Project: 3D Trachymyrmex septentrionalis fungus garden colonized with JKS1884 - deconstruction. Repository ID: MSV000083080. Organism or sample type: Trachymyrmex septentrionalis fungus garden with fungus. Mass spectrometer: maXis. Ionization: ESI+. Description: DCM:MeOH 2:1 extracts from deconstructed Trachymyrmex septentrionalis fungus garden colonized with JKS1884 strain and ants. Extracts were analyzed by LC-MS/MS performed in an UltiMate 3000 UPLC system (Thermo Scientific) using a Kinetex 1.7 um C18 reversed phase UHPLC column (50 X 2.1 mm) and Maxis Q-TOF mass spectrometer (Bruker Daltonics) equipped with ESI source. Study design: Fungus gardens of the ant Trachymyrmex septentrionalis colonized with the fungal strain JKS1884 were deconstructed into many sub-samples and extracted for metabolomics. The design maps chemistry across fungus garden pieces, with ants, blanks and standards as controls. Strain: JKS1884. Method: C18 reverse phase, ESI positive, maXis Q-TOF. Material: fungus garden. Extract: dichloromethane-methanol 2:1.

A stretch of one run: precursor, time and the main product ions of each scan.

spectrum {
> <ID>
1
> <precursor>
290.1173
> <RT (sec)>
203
233.0478,34 234.0519,8 235.0462,5 236.0552,100 242.0531,65 243.0589,17 262.0843,32 271.0902,46 282.0946,7 290.1172,40
}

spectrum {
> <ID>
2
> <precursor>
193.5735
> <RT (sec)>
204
98.0972,33 107.0528,29 135.0440,100 145.0291,47 146.0195,41 147.0883,31 147.1202,50 154.0344,67 172.9481,34 174.1227,37
}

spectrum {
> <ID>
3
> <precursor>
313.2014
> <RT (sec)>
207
100.1138,68 146.1187,100 172.0414,19 178.1613,13 188.1418,13 190.0491,11 200.1439,26 254.1188,11 291.1102,13 309.1231,36
}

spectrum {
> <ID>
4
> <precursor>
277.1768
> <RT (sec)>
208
123.0449,5 123.1148,4 149.0225,3 166.0495,40 178.0513,57 192.0686,5 205.1219,3 221.1131,3 234.1112,27 277.1771,100
}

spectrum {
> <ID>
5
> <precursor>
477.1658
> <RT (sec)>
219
130.0472,5 145.1028,10 173.0946,5 195.0591,4 234.1161,13 235.1243,5 268.0967,100 269.0726,5 269.0982,15 284.1418,5
}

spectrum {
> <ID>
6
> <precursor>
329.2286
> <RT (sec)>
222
154.1218,11 155.1296,11 159.1229,10 160.0944,7 168.0725,7 198.0304,6 202.1086,8 263.1457,6 313.1961,6 329.2299,100
}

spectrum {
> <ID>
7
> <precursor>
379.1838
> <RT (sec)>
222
166.0490,12 178.0511,69 179.0513,6 192.0639,23 234.1124,100 235.1137,16 236.1203,7 377.1941,6 377.2195,7 379.1853,8
}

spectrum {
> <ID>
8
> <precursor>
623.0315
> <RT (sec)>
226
331.9537,12 393.9699,22 413.9745,13 415.9711,14 455.9862,20 475.9920,21 477.9888,37 540.0054,100 558.0151,34 623.0313,91
}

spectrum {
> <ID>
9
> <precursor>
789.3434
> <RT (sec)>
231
147.0414,9 381.1239,7 391.2000,9 454.2477,7 476.2636,7 529.8970,7 745.3204,15 746.2896,7 746.3303,9 789.3431,100
}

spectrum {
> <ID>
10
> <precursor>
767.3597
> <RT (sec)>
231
161.0905,20 232.0592,19 241.1132,10 250.0707,14 258.1436,100 296.0887,31 335.1757,11 345.1426,20 405.2020,14 515.3339,18
}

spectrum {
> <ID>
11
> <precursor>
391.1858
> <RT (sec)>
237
164.0319,3 166.0512,5 178.0497,57 179.0497,5 192.0676,19 232.0984,5 234.1119,100 235.1137,9 250.1079,2 278.1015,3
}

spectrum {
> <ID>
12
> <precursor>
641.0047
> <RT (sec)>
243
213.0945,39 275.1623,32 296.0890,33 349.1644,26 511.2229,46 546.2194,31 602.0196,100 603.0430,26 622.0260,28 638.3398,30
}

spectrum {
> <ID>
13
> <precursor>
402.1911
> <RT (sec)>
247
143.0884,4 145.0672,25 147.0824,9 199.0759,11 253.1583,20 281.1545,5 299.1641,100 300.1673,18 301.1687,4 327.1588,11
}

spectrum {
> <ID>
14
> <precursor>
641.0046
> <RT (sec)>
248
173.1211,8 175.1516,9 213.1171,15 268.0947,9 277.1792,10 309.0904,8 463.2501,9 582.0146,11 602.0164,100 641.0068,13
}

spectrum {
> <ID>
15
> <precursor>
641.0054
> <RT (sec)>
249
205.0705,10 253.1742,13 277.1760,12 303.0584,10 337.2025,14 385.2435,9 391.1943,10 602.0195,100 603.0195,11 638.3091,11
}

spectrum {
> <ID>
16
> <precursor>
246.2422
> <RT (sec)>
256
102.0925,10 105.0684,8 106.0850,9 115.0572,8 142.0750,9 159.0825,9 189.1221,7 228.2286,39 229.2340,6 246.2412,100
}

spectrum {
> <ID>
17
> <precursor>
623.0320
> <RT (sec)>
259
393.9713,24 413.9760,14 415.9701,14 455.9881,20 475.9929,26 477.9883,40 540.0070,99 541.0083,13 558.0156,34 623.0319,100
}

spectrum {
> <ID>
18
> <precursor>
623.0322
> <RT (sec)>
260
393.9697,22 413.9767,12 415.9723,17 455.9861,18 475.9922,23 477.9879,36 540.0051,100 541.0065,11 558.0161,34 623.0305,99
}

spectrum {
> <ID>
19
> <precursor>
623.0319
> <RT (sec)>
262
393.9700,17 413.9755,15 415.9709,14 455.9875,17 475.9925,22 477.9890,37 540.0059,94 541.0106,11 558.0158,37 623.0318,100
}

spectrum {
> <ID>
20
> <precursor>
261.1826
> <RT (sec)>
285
123.1185,7 146.0655,5 166.0728,5 169.0969,6 179.0915,6 202.1081,11 215.1787,7 243.0550,7 248.0576,6 261.1823,100
}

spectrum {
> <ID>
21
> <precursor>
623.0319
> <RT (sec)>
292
331.9540,12 393.9686,20 413.9749,12 415.9717,13 455.9865,20 475.9942,21 477.9896,39 540.0061,94 558.0154,29 623.0323,100
}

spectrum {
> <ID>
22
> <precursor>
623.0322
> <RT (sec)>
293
393.9700,20 413.9751,16 415.9715,15 455.9857,21 475.9933,24 477.9893,39 540.0053,100 541.0070,14 558.0163,36 623.0320,98
}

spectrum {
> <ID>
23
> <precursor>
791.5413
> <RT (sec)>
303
149.1329,14 193.1240,7 257.2273,15 275.2368,27 285.2212,10 303.2321,17 350.2686,100 351.2715,23 396.2739,79 397.2778,18
}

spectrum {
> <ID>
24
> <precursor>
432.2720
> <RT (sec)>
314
95.0872,10 112.0434,9 159.1173,18 188.0658,7 215.1853,7 227.1439,8 233.1563,7 371.2927,7 376.2521,7 432.2698,100
}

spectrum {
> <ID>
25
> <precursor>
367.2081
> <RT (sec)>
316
170.1172,5 207.0988,100 208.1018,7 221.1154,10 224.1306,8 233.1149,4 242.1372,4 246.1204,4 279.1205,13 333.2017,7
}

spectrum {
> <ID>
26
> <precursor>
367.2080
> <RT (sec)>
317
170.1176,5 191.1048,6 207.0990,100 208.1018,12 221.1162,13 233.1155,5 246.1190,8 247.0910,5 279.1209,6 333.1994,9
}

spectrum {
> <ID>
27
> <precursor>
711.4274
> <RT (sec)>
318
207.0990,100 208.1063,13 221.1164,35 279.1149,15 333.2020,22 367.2088,72 368.2018,10 383.1768,13 398.2375,51 399.2409,12
}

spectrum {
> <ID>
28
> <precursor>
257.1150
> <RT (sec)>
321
119.0857,6 121.0301,94 122.0336,20 147.0804,17 149.0591,100 150.0674,9 167.0699,26 168.0749,10 175.1125,11 243.0529,5
}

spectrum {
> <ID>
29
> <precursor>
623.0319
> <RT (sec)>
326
331.9543,13 393.9707,24 413.9766,13 415.9731,14 455.9865,20 475.9933,21 477.9882,39 540.0051,100 558.0163,31 623.0322,91
}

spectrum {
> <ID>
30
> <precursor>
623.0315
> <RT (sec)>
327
393.9702,21 413.9755,14 415.9713,13 455.9885,20 475.9926,22 477.9887,40 540.0051,100 541.0070,13 558.0154,35 623.0322,100
}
